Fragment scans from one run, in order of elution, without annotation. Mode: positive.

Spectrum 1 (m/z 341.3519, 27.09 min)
{111.120, 7}
{123.109, 9}
{135.154, 8}
{161.175, 9}
{193.044, 6}
{197.046, 7}
{211.157, 16}
{238.785, 7}
{251.114, 13}
{253.154, 15}
{255.255, 22}
{257.204, 11}
{262.028, 8}
{266.214, 7}
{267.230, 28}
{268.225, 11}
{269.212, 18}
{279.194, 9}
{283.353, 21}
{285.304, 17}
{287.321, 7}
{295.239, 12}
{299.322, 12}
{323.320, 100}
{324.272, 59}
{324.960, 53}
{326.016, 16}
{327.076, 10}

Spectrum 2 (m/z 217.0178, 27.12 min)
{101.059, 3}
{105.068, 3}
{106.041, 3}
{111.044, 27}
{114.090, 5}
{115.050, 5}
{138.929, 3}
{155.070, 100}
{161.132, 4}
{171.163, 3}
{173.081, 50}
{175.112, 8}
{177.007, 5}
{199.095, 5}
{217.018, 89}

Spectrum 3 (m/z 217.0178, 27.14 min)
{110.957, 4}
{115.054, 7}
{119.084, 2}
{119.961, 2}
{121.115, 3}
{130.033, 5}
{135.160, 6}
{140.096, 4}
{143.161, 3}
{155.004, 75}
{156.135, 5}
{157.100, 48}
{157.948, 13}
{159.073, 3}
{161.106, 8}
{173.075, 96}
{175.119, 40}
{189.208, 10}
{199.061, 100}
{199.939, 7}
{201.182, 2}

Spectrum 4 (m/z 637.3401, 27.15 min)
{165.031, 13}
{229.098, 3}
{241.062, 8}
{297.125, 12}
{337.024, 2}
{353.187, 100}
{393.085, 7}
{525.158, 7}
{525.223, 23}
{581.206, 15}
{581.286, 86}
{637.345, 91}

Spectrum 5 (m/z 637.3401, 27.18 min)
{353.211, 11}
{525.411, 5}
{581.347, 100}

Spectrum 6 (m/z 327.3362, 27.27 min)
{174.974, 12}
{176.126, 4}
{177.079, 15}
{197.143, 9}
{207.105, 6}
{215.235, 8}
{235.217, 4}
{239.225, 6}
{243.064, 14}
{249.140, 14}
{250.912, 100}
{252.099, 4}
{253.228, 10}
{263.211, 4}
{265.108, 5}
{267.115, 18}
{270.313, 7}
{271.252, 11}
{281.120, 11}
{282.323, 9}
{283.218, 6}
{285.309, 17}
{291.282, 7}
{295.302, 5}
{299.370, 27}
{309.216, 96}
{310.238, 40}
{318.715, 5}

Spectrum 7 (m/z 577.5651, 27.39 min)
{265.299, 3}
{282.272, 100}
{296.259, 99}
{297.114, 2}
{517.574, 2}
{559.695, 9}
{569.214, 5}

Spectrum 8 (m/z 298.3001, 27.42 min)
{261.281, 4}
{262.273, 4}
{263.268, 48}
{280.250, 7}
{281.284, 100}

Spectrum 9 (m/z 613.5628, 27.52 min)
{313.344, 4}
{318.353, 7}
{350.175, 3}
{356.269, 5}
{357.122, 17}
{358.267, 16}
{358.944, 4}
{425.464, 3}
{441.377, 7}
{463.519, 4}
{498.321, 4}
{502.443, 11}
{504.389, 4}
{508.658, 3}
{528.444, 10}
{532.378, 3}
{540.356, 4}
{551.300, 4}
{552.435, 3}
{553.489, 3}
{554.344, 5}
{555.672, 5}
{568.726, 5}
{580.083, 5}
{595.729, 23}
{596.591, 100}
{597.622, 9}
{613.560, 51}

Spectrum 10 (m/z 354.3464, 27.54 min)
{102.982, 100}
{111.081, 5}
{123.068, 4}
{137.053, 9}
{149.146, 6}
{166.987, 10}
{169.084, 5}
{170.216, 5}
{171.154, 4}
{175.066, 32}
{177.204, 6}
{193.222, 6}
{231.172, 8}
{241.227, 5}
{245.924, 3}
{265.299, 8}
{267.077, 3}
{268.984, 13}
{269.994, 4}
{276.333, 4}
{282.273, 5}
{287.116, 3}
{293.747, 5}
{297.105, 4}
{301.349, 4}
{336.351, 87}
{337.359, 69}
{339.217, 4}

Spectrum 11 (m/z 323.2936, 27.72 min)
{95.085, 21}
{97.101, 16}
{109.101, 42}
{111.117, 15}
{113.059, 70}
{123.080, 26}
{123.116, 48}
{127.075, 23}
{137.096, 21}
{137.132, 42}
{141.091, 22}
{151.111, 16}
{151.148, 36}
{155.106, 35}
{165.127, 20}
{165.164, 22}
{169.122, 19}
{179.143, 19}
{179.178, 16}
{183.138, 24}
{193.159, 13}
{197.154, 18}
{211.169, 12}
{221.190, 13}
{225.183, 15}
{277.289, 41}
{305.283, 40}
{323.292, 100}

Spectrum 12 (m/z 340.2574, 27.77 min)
{92.959, 1}
{128.953, 7}
{164.923, 1}
{164.931, 1}
{207.972, 1}
{211.769, 1}
{219.158, 1}
{234.918, 2}
{298.310, 17}
{340.258, 100}

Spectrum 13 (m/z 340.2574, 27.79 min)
{240.205, 3}
{254.278, 4}
{279.219, 4}
{280.160, 12}
{282.282, 7}
{294.683, 5}
{295.997, 3}
{298.305, 100}
{304.173, 11}
{305.213, 4}
{311.888, 3}
{322.302, 28}
{323.298, 27}
{325.128, 10}

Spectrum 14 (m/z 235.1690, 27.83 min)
{57.088, 3}
{123.095, 18}
{125.015, 4}
{131.085, 5}
{138.063, 7}
{139.099, 9}
{139.942, 3}
{151.154, 12}
{157.173, 8}
{175.081, 12}
{176.195, 7}
{177.150, 15}
{178.182, 4}
{179.052, 44}
{189.184, 20}
{190.156, 4}
{191.067, 9}
{192.994, 93}
{194.178, 9}
{207.189, 22}
{217.154, 100}
{218.115, 9}

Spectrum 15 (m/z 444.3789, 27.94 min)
{109.101, 59}
{128.954, 88}
{143.989, 32}
{175.806, 35}
{210.219, 32}
{214.080, 29}
{223.225, 30}
{242.290, 41}
{300.327, 100}
{311.293, 80}
{375.220, 30}
{426.428, 60}
{438.915, 35}
{439.827, 35}

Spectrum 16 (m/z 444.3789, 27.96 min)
{183.081, 7}
{270.100, 8}
{300.295, 43}
{301.298, 24}
{305.267, 15}
{313.277, 9}
{325.296, 16}
{326.268, 7}
{327.324, 8}
{341.196, 12}
{359.119, 20}
{360.172, 24}
{367.181, 11}
{371.398, 10}
{384.367, 10}
{385.269, 31}
{386.405, 17}
{387.478, 9}
{388.140, 20}
{399.384, 62}
{401.083, 13}
{408.469, 8}
{409.306, 23}
{417.951, 8}
{418.877, 12}
{426.386, 76}
{427.402, 58}
{429.151, 100}

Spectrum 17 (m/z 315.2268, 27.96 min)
{97.101, 2}
{117.069, 5}
{128.953, 2}
{134.915, 2}
{209.879, 2}
{257.887, 5}
{296.332, 5}
{297.334, 88}
{315.227, 100}

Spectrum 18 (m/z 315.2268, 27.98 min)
{117.019, 5}
{231.126, 2}
{259.181, 5}
{269.166, 3}
{272.161, 3}
{296.339, 11}
{297.363, 100}
{298.349, 8}

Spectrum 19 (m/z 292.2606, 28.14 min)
{122.069, 3}
{123.057, 5}
{128.938, 5}
{130.975, 4}
{133.075, 2}
{137.082, 6}
{151.087, 3}
{153.096, 3}
{163.213, 2}
{166.110, 3}
{189.244, 2}
{191.192, 7}
{193.137, 2}
{207.103, 10}
{208.013, 4}
{210.210, 3}
{218.181, 4}
{231.219, 3}
{232.014, 3}
{233.124, 5}
{234.159, 3}
{237.092, 2}
{247.252, 5}
{250.177, 3}
{250.975, 3}
{257.275, 6}
{275.197, 44}
{292.262, 100}

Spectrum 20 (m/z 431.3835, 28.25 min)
{94.056, 4}
{98.984, 100}
{125.989, 3}
{128.953, 14}
{131.072, 4}
{134.070, 3}
{149.022, 5}
{192.997, 3}
{208.954, 9}
{213.004, 3}
{218.065, 3}
{311.290, 5}
{312.296, 17}
{315.680, 4}
{343.021, 6}
{361.024, 5}
{376.206, 4}
{388.959, 4}
{397.280, 4}

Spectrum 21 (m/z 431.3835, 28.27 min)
{163.177, 8}
{173.047, 19}
{175.187, 10}
{191.145, 10}
{209.156, 20}
{211.110, 14}
{226.150, 11}
{227.209, 28}
{228.176, 50}
{244.173, 76}
{302.334, 14}
{303.240, 10}
{311.380, 10}
{312.364, 12}
{319.024, 33}
{320.980, 100}
{321.982, 10}
{343.151, 24}
{347.059, 8}
{361.261, 10}
{368.885, 10}
{371.296, 15}
{372.352, 10}
{373.179, 11}
{387.230, 9}
{413.358, 65}
{414.411, 21}
{415.344, 14}

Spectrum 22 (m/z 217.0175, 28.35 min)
{104.852, 1}
{111.044, 6}
{114.091, 2}
{136.175, 1}
{155.070, 20}
{157.097, 2}
{161.095, 1}
{173.081, 16}
{189.126, 2}
{199.096, 3}
{217.018, 100}

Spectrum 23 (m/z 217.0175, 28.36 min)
{83.094, 4}
{111.070, 10}
{114.935, 5}
{129.095, 10}
{147.029, 20}
{154.984, 92}
{157.105, 69}
{158.081, 8}
{173.082, 96}
{175.126, 8}
{175.953, 9}
{181.089, 4}
{188.880, 9}
{199.133, 100}
{200.154, 3}
{215.115, 5}

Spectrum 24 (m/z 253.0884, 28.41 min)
{59.073, 11}
{123.079, 7}
{125.141, 3}
{127.098, 3}
{128.988, 8}
{138.163, 10}
{139.143, 4}
{151.113, 9}
{155.129, 3}
{169.057, 11}
{175.065, 4}
{177.226, 3}
{179.147, 6}
{183.227, 4}
{189.211, 5}
{192.962, 43}
{193.976, 4}
{195.060, 26}
{196.143, 6}
{207.224, 12}
{210.084, 5}
{211.064, 59}
{217.200, 19}
{224.993, 13}
{235.170, 100}
{236.267, 22}
{237.266, 9}
{243.776, 3}

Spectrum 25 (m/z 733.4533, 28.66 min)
{184.051, 100}
{185.035, 31}
{351.385, 7}
{367.270, 5}
{379.443, 8}
{437.371, 7}
{445.113, 8}
{469.498, 7}
{471.268, 14}
{495.360, 6}
{592.799, 6}
{593.414, 7}
{612.472, 6}
{635.660, 25}
{645.893, 17}
{648.698, 20}
{660.307, 6}
{670.569, 12}
{673.634, 49}
{675.348, 17}
{677.612, 7}
{695.268, 7}
{697.452, 7}
{706.028, 7}
{712.270, 8}
{714.850, 6}
{715.949, 75}
{716.671, 64}

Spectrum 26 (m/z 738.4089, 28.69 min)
{128.953, 2}
{135.080, 4}
{163.148, 2}
{191.143, 17}
{213.125, 57}
{340.126, 3}
{530.260, 4}
{532.282, 2}
{548.272, 92}
{720.392, 3}
{738.406, 100}

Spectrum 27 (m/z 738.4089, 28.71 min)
{183.936, 3}
{213.065, 4}
{530.414, 3}
{532.315, 5}
{548.317, 100}
{549.302, 19}
{553.381, 3}
{640.529, 3}
{676.292, 3}
{678.547, 2}
{679.415, 3}
{694.961, 2}
{703.608, 3}
{720.547, 8}
{721.667, 4}

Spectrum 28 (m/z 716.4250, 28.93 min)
{151.005, 7}
{165.061, 5}
{179.151, 5}
{184.077, 5}
{195.060, 4}
{207.054, 71}
{285.124, 6}
{410.201, 100}
{466.236, 8}
{508.423, 7}
{546.643, 10}
{547.745, 11}
{548.366, 23}
{602.604, 3}
{604.333, 17}
{618.808, 6}
{631.528, 14}
{654.760, 4}
{657.145, 6}
{658.824, 5}
{659.902, 11}
{660.601, 29}
{672.653, 4}
{674.766, 5}
{697.825, 7}
{698.687, 25}
{699.581, 25}
{702.427, 3}

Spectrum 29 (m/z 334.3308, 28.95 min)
{137.056, 4}
{147.078, 3}
{182.156, 3}
{184.135, 3}
{191.207, 3}
{196.166, 3}
{210.146, 3}
{212.170, 5}
{215.181, 3}
{217.199, 3}
{224.149, 9}
{226.241, 3}
{236.247, 3}
{238.216, 8}
{240.183, 4}
{249.965, 5}
{252.249, 4}
{261.140, 2}
{264.254, 4}
{278.297, 6}
{299.253, 31}
{306.323, 2}
{316.185, 7}
{317.293, 100}
{318.281, 2}

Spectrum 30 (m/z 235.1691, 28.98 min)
{91.067, 3}
{99.010, 14}
{109.122, 9}
{113.057, 4}
{119.011, 7}
{121.012, 2}
{125.116, 4}
{128.924, 6}
{130.091, 6}
{135.055, 4}
{137.038, 3}
{151.108, 4}
{165.154, 10}
{169.168, 5}
{171.185, 4}
{175.198, 20}
{176.187, 9}
{177.084, 8}
{179.083, 64}
{180.094, 7}
{189.175, 4}
{192.006, 2}
{193.107, 74}
{195.098, 3}
{207.125, 17}
{208.144, 10}
{217.147, 100}
{218.185, 12}

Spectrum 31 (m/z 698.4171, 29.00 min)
{190.976, 6}
{283.176, 3}
{295.122, 3}
{311.239, 4}
{369.059, 4}
{452.200, 15}
{508.274, 31}
{586.336, 13}
{600.593, 8}
{607.609, 2}
{613.099, 4}
{635.879, 3}
{638.604, 2}
{642.338, 100}
{643.378, 3}
{653.466, 3}
{655.132, 2}
{667.758, 3}
{680.708, 4}
{681.565, 11}

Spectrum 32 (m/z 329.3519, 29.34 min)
{98.984, 100}
{110.949, 6}
{114.899, 7}
{123.065, 7}
{128.953, 21}
{128.986, 6}
{169.101, 8}
{181.951, 8}
{195.035, 15}
{221.263, 8}
{226.885, 19}
{301.329, 9}
{322.906, 6}

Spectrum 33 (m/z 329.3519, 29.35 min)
{123.104, 5}
{128.909, 7}
{136.958, 7}
{174.965, 19}
{177.192, 7}
{187.116, 5}
{197.200, 8}
{203.161, 11}
{209.208, 6}
{231.156, 6}
{234.925, 4}
{237.110, 5}
{247.136, 6}
{251.061, 45}
{252.965, 100}
{255.198, 20}
{257.209, 5}
{269.210, 7}
{273.249, 11}
{285.237, 6}
{288.039, 7}
{293.174, 6}
{299.364, 7}
{301.347, 38}
{307.767, 5}
{311.339, 58}
{312.257, 30}
{313.256, 9}

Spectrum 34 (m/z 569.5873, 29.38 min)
{128.954, 2}
{284.294, 47}
{285.298, 100}
{286.301, 43}
{344.874, 2}

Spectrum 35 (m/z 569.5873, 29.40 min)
{284.269, 52}
{285.282, 100}
{286.269, 53}

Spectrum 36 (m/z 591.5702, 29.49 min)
{273.262, 4}
{306.293, 68}
{307.276, 100}
{308.323, 57}
{325.284, 5}
{337.293, 5}
{397.432, 4}
{406.396, 6}
{445.199, 4}
{473.461, 8}
{505.416, 14}
{506.203, 13}
{507.229, 9}
{509.190, 13}
{510.412, 4}
{517.564, 4}
{528.548, 5}
{529.471, 5}
{531.481, 23}
{533.590, 4}
{534.403, 8}
{535.392, 5}
{545.665, 4}
{555.443, 4}
{573.475, 45}
{574.589, 57}
{582.547, 4}
{583.510, 10}

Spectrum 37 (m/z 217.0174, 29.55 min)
{82.935, 2}
{87.079, 4}
{107.137, 4}
{111.025, 10}
{114.013, 3}
{130.038, 3}
{133.047, 2}
{147.085, 6}
{155.102, 98}
{157.093, 56}
{159.150, 7}
{161.106, 5}
{173.057, 100}
{174.995, 7}
{176.080, 14}
{199.039, 89}
{199.886, 11}

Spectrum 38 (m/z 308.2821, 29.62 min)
{117.901, 2}
{148.959, 2}
{164.920, 3}
{179.837, 2}
{258.213, 2}
{273.257, 3}
{290.174, 5}
{291.267, 8}
{308.280, 100}

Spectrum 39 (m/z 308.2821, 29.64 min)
{57.016, 4}
{97.044, 6}
{112.100, 5}
{124.969, 5}
{127.105, 6}
{133.155, 6}
{137.158, 6}
{138.117, 4}
{151.950, 4}
{177.123, 5}
{179.093, 9}
{181.034, 5}
{196.221, 5}
{205.147, 7}
{221.168, 6}
{223.012, 15}
{224.119, 4}
{248.117, 10}
{249.186, 13}
{250.148, 16}
{251.219, 9}
{255.215, 5}
{263.993, 5}
{266.188, 8}
{272.213, 9}
{273.286, 35}
{290.315, 64}
{291.318, 100}

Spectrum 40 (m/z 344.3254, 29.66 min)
{117.080, 7}
{135.974, 6}
{137.093, 7}
{201.127, 100}
{272.942, 8}
{282.217, 7}
{336.389, 7}

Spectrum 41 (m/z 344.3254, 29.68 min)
{87.931, 5}
{109.052, 4}
{123.069, 5}
{125.053, 8}
{128.028, 5}
{145.023, 5}
{149.085, 7}
{189.198, 6}
{191.094, 6}
{201.153, 100}
{203.956, 8}
{206.022, 10}
{219.123, 9}
{223.113, 6}
{226.108, 6}
{271.235, 6}
{280.310, 5}
{283.272, 15}
{284.292, 44}
{286.171, 6}
{287.156, 6}
{289.143, 23}
{291.320, 13}
{301.192, 11}
{303.376, 6}
{326.321, 83}
{327.318, 70}
{342.256, 8}

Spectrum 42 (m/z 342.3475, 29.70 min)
{119.004, 3}
{122.994, 4}
{142.861, 6}
{154.986, 4}
{180.161, 6}
{181.100, 4}
{193.132, 4}
{197.034, 3}
{207.134, 7}
{210.065, 3}
{217.180, 3}
{223.746, 8}
{236.147, 3}
{246.091, 3}
{264.945, 4}
{268.246, 5}
{281.206, 9}
{282.303, 13}
{287.239, 3}
{298.281, 38}
{299.113, 3}
{300.348, 42}
{301.093, 3}
{306.185, 5}
{307.188, 11}
{314.342, 7}
{324.341, 100}
{325.213, 25}

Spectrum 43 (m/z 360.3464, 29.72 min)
{115.098, 14}
{125.103, 5}
{130.932, 5}
{139.044, 4}
{152.079, 3}
{156.151, 5}
{187.154, 3}
{191.173, 8}
{205.097, 3}
{226.283, 3}
{238.204, 4}
{255.169, 3}
{258.020, 5}
{263.318, 4}
{266.326, 7}
{274.989, 10}
{278.149, 4}
{290.324, 6}
{299.355, 3}
{301.116, 11}
{302.316, 3}
{303.313, 3}
{304.287, 3}
{307.232, 3}
{319.175, 8}
{325.320, 5}
{343.415, 52}
{360.350, 100}

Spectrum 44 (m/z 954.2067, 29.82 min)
{340.103, 9}
{487.944, 3}
{552.322, 3}
{580.198, 100}
{598.182, 64}
{613.240, 3}
{636.476, 3}
{650.441, 4}
{716.037, 4}
{729.985, 3}
{747.848, 4}
{814.587, 6}
{834.598, 19}
{849.275, 3}
{853.486, 7}
{867.482, 16}
{869.248, 13}
{893.665, 4}
{896.708, 9}
{897.866, 5}
{900.954, 4}
{908.782, 5}
{910.284, 6}
{911.910, 8}
{914.132, 5}
{935.257, 9}
{936.492, 19}
{945.600, 3}

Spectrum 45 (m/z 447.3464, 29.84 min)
{84.989, 12}
{99.085, 14}
{141.075, 100}
{148.976, 9}
{179.154, 6}
{207.120, 8}
{217.055, 6}
{238.119, 4}
{245.265, 5}
{247.173, 6}
{287.232, 5}
{289.150, 87}
{307.186, 37}
{361.724, 7}
{363.152, 10}
{373.301, 6}
{384.429, 5}
{385.145, 5}
{387.241, 15}
{388.463, 4}
{389.318, 12}
{391.315, 11}
{401.349, 8}
{403.357, 10}
{412.426, 6}
{429.364, 91}
{430.236, 32}
{431.118, 40}

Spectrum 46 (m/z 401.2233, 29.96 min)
{117.156, 3}
{193.105, 3}
{205.069, 3}
{207.265, 2}
{229.158, 3}
{243.125, 3}
{249.226, 3}
{255.087, 2}
{261.094, 2}
{289.151, 5}
{297.301, 3}
{301.347, 2}
{311.372, 5}
{327.310, 4}
{341.221, 10}
{343.275, 5}
{345.258, 100}
{346.249, 15}
{355.340, 8}
{359.018, 4}
{365.307, 7}
{370.014, 5}
{371.380, 5}
{372.923, 5}
{383.416, 47}
{384.474, 5}
{392.040, 4}
{393.053, 9}

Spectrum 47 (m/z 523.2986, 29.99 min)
{116.921, 15}
{193.092, 14}
{221.122, 8}
{297.256, 4}
{309.278, 8}
{323.256, 2}
{325.216, 44}
{401.263, 100}
{445.409, 3}
{463.307, 3}
{465.214, 2}
{505.364, 10}

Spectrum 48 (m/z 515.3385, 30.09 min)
{164.945, 3}
{188.158, 2}
{193.012, 3}
{223.129, 4}
{261.281, 3}
{285.189, 3}
{299.154, 2}
{323.285, 4}
{387.939, 2}
{395.458, 6}
{402.039, 5}
{411.394, 6}
{412.284, 2}
{417.426, 5}
{427.362, 3}
{429.709, 4}
{430.981, 2}
{441.426, 24}
{455.318, 6}
{457.330, 10}
{458.330, 8}
{459.276, 100}
{471.164, 5}
{483.302, 2}
{497.360, 40}
{498.403, 9}
{499.878, 2}
{506.852, 3}

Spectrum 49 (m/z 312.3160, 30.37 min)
{164.184, 2}
{214.177, 3}
{242.250, 2}
{256.201, 3}
{275.215, 3}
{276.220, 3}
{277.232, 47}
{294.269, 6}
{295.260, 100}

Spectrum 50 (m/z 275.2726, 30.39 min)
{69.102, 1}
{81.073, 6}
{93.056, 1}
{95.013, 8}
{107.066, 3}
{108.996, 9}
{121.047, 15}
{122.969, 5}
{125.131, 1}
{135.083, 30}
{137.167, 5}
{149.087, 32}
{151.158, 5}
{163.116, 22}
{177.112, 16}
{178.002, 1}
{191.165, 16}
{193.125, 7}
{205.206, 12}
{207.217, 1}
{219.245, 13}
{220.240, 1}
{229.279, 1}
{231.103, 1}
{233.272, 4}
{247.306, 4}
{257.263, 17}
{275.276, 100}

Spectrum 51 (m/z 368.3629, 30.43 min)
{123.063, 3}
{151.054, 3}
{171.184, 2}
{191.188, 2}
{210.201, 3}
{227.997, 3}
{231.051, 3}
{236.178, 3}
{281.139, 4}
{284.084, 3}
{286.994, 2}
{293.021, 2}
{295.319, 4}
{307.298, 6}
{309.086, 10}
{311.237, 3}
{313.188, 3}
{322.319, 3}
{326.250, 3}
{327.185, 8}
{333.241, 5}
{337.295, 2}
{341.418, 9}
{346.726, 5}
{350.343, 66}
{351.301, 19}
{359.311, 3}
{368.363, 100}

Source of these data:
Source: Homo sapiens
Acquired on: LTQ Orbitrap Velos
Study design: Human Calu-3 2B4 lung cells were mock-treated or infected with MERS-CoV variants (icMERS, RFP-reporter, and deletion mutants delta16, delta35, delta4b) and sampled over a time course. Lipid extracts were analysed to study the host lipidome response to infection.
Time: 7 hours
Material: Calu-3 2B4 cells
Treatment: MERS-CoV expressing RFP infection
Method: lipidomics, positive mode
Project: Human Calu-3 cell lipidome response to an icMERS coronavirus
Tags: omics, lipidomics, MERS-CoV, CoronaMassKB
